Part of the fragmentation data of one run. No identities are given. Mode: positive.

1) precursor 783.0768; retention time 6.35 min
124.999	4
184.073	100
185.075	4
758.571	5
759.583	3
780.551	4
781.561	4

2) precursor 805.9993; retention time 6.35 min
146.985	4
184.073	31
601.515	5
623.484	7
623.509	8
650.524	9
746.576	7
747.469	12
747.496	16
747.565	100
748.557	3
784.594	4
785.580	5
803.992	7

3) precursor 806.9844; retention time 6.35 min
146.979	10
184.073	36
467.271	5
601.499	5
601.524	17
623.500	100
624.508	17
747.491	81
747.559	4
747.582	5
748.521	18
748.581	55
748.621	9
784.589	8

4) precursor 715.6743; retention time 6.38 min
278.284	7
279.287	7
308.292	2
322.309	2
505.518	1
517.518	3
522.528	2
534.521	4
535.527	12
574.490	13
575.501	72
697.581	31
715.681	100

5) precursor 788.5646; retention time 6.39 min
184.073	91
185.076	35
186.078	33
187.081	10
603.531	100
647.498	21
745.469	10

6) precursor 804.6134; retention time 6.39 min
184.074	21
649.522	10
746.568	100
804.604	98

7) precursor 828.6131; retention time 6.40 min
184.073	12
185.078	1
341.318	2
367.193	1
457.212	1
600.496	2
629.553	12
643.550	5
687.533	4
741.531	4
770.565	7
784.567	1
810.606	3
828.602	100

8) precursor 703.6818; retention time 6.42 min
184.074	19
256.263	2
257.265	2
266.283	2
284.294	5
285.298	4
505.516	3
522.518	16
523.526	77
540.534	20
541.537	100
703.681	32

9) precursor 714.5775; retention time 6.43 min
264.268	23
278.285	11
282.276	2
341.306	5
504.523	2
516.510	12
518.526	4
534.523	45
552.534	7
573.489	26
679.540	2
696.578	100
714.587	48

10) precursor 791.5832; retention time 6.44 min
605.549	5
606.553	43
649.513	9
650.521	100

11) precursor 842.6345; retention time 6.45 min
184.073	12
784.584	100
842.638	20

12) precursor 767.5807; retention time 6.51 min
339.289	9
340.292	9
625.518	15
626.520	100

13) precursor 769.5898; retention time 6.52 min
184.072	5
339.288	3
340.292	4
341.294	3
580.537	4
626.520	25
627.521	22
628.527	100

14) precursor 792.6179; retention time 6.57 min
184.073	12
365.304	4
607.554	5
651.534	100
734.566	22

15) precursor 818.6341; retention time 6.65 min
184.073	12
677.544	2
760.583	100
818.635	24

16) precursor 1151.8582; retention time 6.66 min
184.073	8
599.503	4
723.492	6
748.585	3
749.576	3
760.583	90
761.586	56
782.568	100
783.571	44
1151.862	47

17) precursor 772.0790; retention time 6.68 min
184.072	75
311.254	5
339.287	6
575.505	11
577.515	4
599.495	10
600.498	9
630.526	4
723.490	12
723.519	4
724.502	9
760.583	100
761.586	85
772.074	30

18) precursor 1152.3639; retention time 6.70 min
748.579	22
760.580	69
760.606	34
761.583	75
762.587	29
782.557	56
782.603	15
783.564	34
783.597	14
784.574	22
787.601	20
810.594	100
1135.710	28
1152.366	14

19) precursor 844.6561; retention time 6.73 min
184.072	10
786.598	100
844.650	20

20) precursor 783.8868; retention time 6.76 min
184.072	100
185.075	3
600.500	7
642.538	7
642.553	5
724.510	9
738.455	2
760.591	9
761.567	5
761.589	5
762.583	12
765.618	2
781.098	2
782.114	3

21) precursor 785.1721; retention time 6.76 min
184.073	100
185.075	10
760.584	5
761.598	4
782.539	3
782.609	3
783.056	3

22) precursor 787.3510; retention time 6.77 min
86.097	4
124.999	9
184.072	100
184.961	4
185.074	30
504.343	2
505.344	2
522.352	4
523.356	5
604.534	2
785.088	16

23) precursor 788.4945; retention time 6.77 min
86.097	3
125.000	7
184.072	100
185.075	54
186.077	29
523.357	3
524.359	3
786.089	13

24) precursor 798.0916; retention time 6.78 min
184.072	100
504.345	9
505.360	5
603.536	4
604.540	5
625.497	6
625.526	6
651.552	4
749.502	9
749.542	4
750.514	10
786.603	94
787.605	90
798.101	26

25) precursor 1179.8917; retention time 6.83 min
184.073	7
760.589	4
774.593	3
785.564	2
786.600	100
787.602	52
788.599	5
798.617	3
812.585	3

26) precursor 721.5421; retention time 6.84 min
184.073	8
577.522	3
578.519	28
579.527	22
580.527	100
606.550	2

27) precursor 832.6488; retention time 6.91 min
184.073	15
604.537	13
649.517	2
745.559	9
774.596	100
832.651	35

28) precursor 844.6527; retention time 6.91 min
184.073	11
703.560	3
786.599	100
844.651	23

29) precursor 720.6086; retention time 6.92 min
184.073	100
577.517	6
578.523	9
579.526	68
605.545	2

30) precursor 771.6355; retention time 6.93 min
184.073	5
341.305	3
342.308	5
343.311	4
628.537	23
629.539	21
630.543	100

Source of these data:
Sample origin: Homo sapiens
Study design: Lipidomics of HuH-7_Lok liver cells with stable overexpression of NAFLD-associated genes (TM6SF2 wild type and E167K variant) or antisense knockdown, grown in delipidated serum medium and loaded with oleic acid. The design compares variant and wild-type overexpression with vector controls, and knockdown with scrambled controls.
Time: 24 hours
Strain: HuH-7_Lok
Dose: 200 uM
Method: positive mode QTOF
Material: cells
Treatment: BSA-oleic acid
Genotype: scrambled control
Medium: delipidated serum DMEM
Data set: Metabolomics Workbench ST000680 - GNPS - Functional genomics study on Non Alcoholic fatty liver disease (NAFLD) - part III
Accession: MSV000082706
